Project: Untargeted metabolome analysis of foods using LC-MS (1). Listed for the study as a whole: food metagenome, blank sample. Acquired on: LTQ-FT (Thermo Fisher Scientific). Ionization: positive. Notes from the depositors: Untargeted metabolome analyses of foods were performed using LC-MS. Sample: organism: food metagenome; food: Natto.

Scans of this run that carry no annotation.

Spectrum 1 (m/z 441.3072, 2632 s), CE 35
- 197.1248/32
- 212.9978/111
- 229.1000/400
- 281.1889/105
- 310.2129/119
- 326.0858/999
- 328.2444/50
- 423.3177/42

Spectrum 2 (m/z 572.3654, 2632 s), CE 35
- 213.0100/97
- 229.0830/187
- 243.1016/119
- 261.0749/122
- 267.1641/49
- 312.1717/179
- 342.2786/53
- 360.1555/477
- 361.2605/61
- 413.1713/120
- 441.2421/999
- 442.2856/185
- 455.1978/46
- 526.2933/60
- 554.2951/387
- 555.3963/95

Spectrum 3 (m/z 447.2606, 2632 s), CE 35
- 166.1056/51
- 169.0529/103
- 203.1858/123
- 217.0240/191
- 229.2400/32
- 245.1225/672
- 247.1245/32
- 263.2986/111
- 279.2246/98
- 282.0424/60
- 287.0366/50
- 300.2930/556
- 316.0951/999
- 332.1409/206
- 334.2210/108
- 401.2903/207
- 428.4159/48
- 429.3712/235
- 437.3224/40

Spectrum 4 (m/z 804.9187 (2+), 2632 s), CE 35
- 561.2122/48
- 605.3896/49
- 612.4499/48
- 637.6456/55
- 639.5770/97
- 640.4039/158
- 642.5016/55
- 647.4461/127
- 657.5323/60
- 674.3066/53
- 682.8943/56
- 688.2134/46
- 691.4973/88
- 696.8929/253
- 697.4979/150
- 731.8292/48
- 745.7670/62
- 746.9554/77
- 761.1433/66
- 763.0969/71
- 786.5070/116
- 787.4426/79
- 996.5844/85
- 1089.1945/50
- 1222.6385/122
- 1294.9554/86
- 1392.7682/999
- 1393.8085/556

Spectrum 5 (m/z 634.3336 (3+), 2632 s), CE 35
- 360.7808/142
- 393.3246/80
- 440.4589/79
- 441.8648/62
- 535.0032/74
- 541.3825/83
- 556.4053/97
- 559.0511/934
- 577.3057/94
- 582.5198/162
- 591.5461/512
- 615.3170/97
- 720.4717/999
- 721.3765/118
- 785.5089/561
- 786.6107/77
- 812.4504/187
- 813.2121/84
- 833.4453/123
- 836.7103/418
- 839.4208/66
- 952.8723/80
- 1019.4886/77
- 1053.4075/99
- 1116.6211/139
- 1181.6885/119
- 1793.8107/65
- 1848.6891/78

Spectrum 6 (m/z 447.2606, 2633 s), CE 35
- 169.0333/63
- 203.0600/139
- 217.1106/226
- 245.0401/735
- 247.2112/41
- 263.1389/117
- 279.1679/53
- 282.1135/65
- 287.1195/40
- 300.2047/521
- 316.1036/999
- 332.1074/135
- 334.2528/128
- 401.3375/193
- 429.2511/278
- 437.4753/35

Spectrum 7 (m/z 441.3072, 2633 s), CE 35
- 169.1432/30
- 196.9624/116
- 210.9874/65
- 212.9737/99
- 229.1795/359
- 281.1763/139
- 310.0876/418
- 326.1017/999
- 328.2543/137
- 395.2864/62
- 423.4307/47

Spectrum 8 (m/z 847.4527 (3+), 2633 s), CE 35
- 732.7751/159
- 761.0245/94
- 765.9305/166
- 767.7585/96
- 798.9711/305
- 807.6889/139
- 829.5252/94
- 890.3434/76
- 1042.1855/122
- 1098.5398/294
- 1099.2882/161
- 1148.3203/823
- 1197.9087/735
- 1900.6261/267
- 1917.9368/85
- 1946.2493/112
- 1967.1389/93
- 1970.0515/216
- 1975.3148/119
- 1978.3300/236
- 1979.1945/86
- 1980.2306/999
- 1991.5637/290
- 1993.1897/87
- 1995.0187/200
- 1996.6356/473
- 1998.5204/144
- 1999.7064/122

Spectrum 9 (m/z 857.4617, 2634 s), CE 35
- 358.1231/37
- 367.2953/33
- 481.0791/36
- 482.1828/217
- 500.2753/100
- 524.2114/82
- 544.3416/43
- 549.3533/133
- 567.4162/38
- 568.3088/65
- 577.2857/314
- 578.2921/36
- 585.3738/129
- 594.7164/157
- 595.3211/558
- 596.2141/35
- 612.2981/290
- 613.3307/999
- 657.4637/52
- 725.5150/35
- 839.3719/97

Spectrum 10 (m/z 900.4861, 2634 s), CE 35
- 409.1296/69
- 498.8416/39
- 540.2660/49
- 542.3242/233
- 572.4578/30
- 641.5377/35
- 668.5144/149
- 720.5283/43
- 723.5018/37
- 739.7640/30
- 749.9479/68
- 753.7044/69
- 766.8780/74
- 767.5220/999
- 825.8980/56
- 834.6080/67
- 842.9907/116
- 868.6774/40
- 881.5926/47
- 882.5278/84

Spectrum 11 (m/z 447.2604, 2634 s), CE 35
- 169.0659/67
- 203.0391/135
- 217.0746/277
- 229.1332/44
- 245.1262/872
- 263.1849/94
- 279.2130/36
- 282.1895/59
- 287.0233/35
- 300.1800/619
- 316.2812/999
- 332.0943/110
- 334.1950/135
- 401.2441/266
- 429.3172/226

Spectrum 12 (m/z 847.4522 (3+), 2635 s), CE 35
- 732.8539/194
- 756.9222/46
- 760.3182/43
- 765.9605/491
- 799.0755/531
- 807.4759/65
- 808.1769/60
- 829.5464/58
- 985.8174/70
- 1042.2812/154
- 1098.8954/378
- 1148.4675/906
- 1149.2529/44
- 1197.9683/999
- 1893.7502/52
- 1910.7528/358
- 1912.7606/110
- 1938.0956/722
- 1943.3357/127
- 1969.2628/51
- 1970.8903/143
- 1981.1711/57
- 1983.6409/463
- 1985.9163/52
- 1987.9418/110
- 1995.5548/101
- 1997.9518/223
- 1999.4508/146
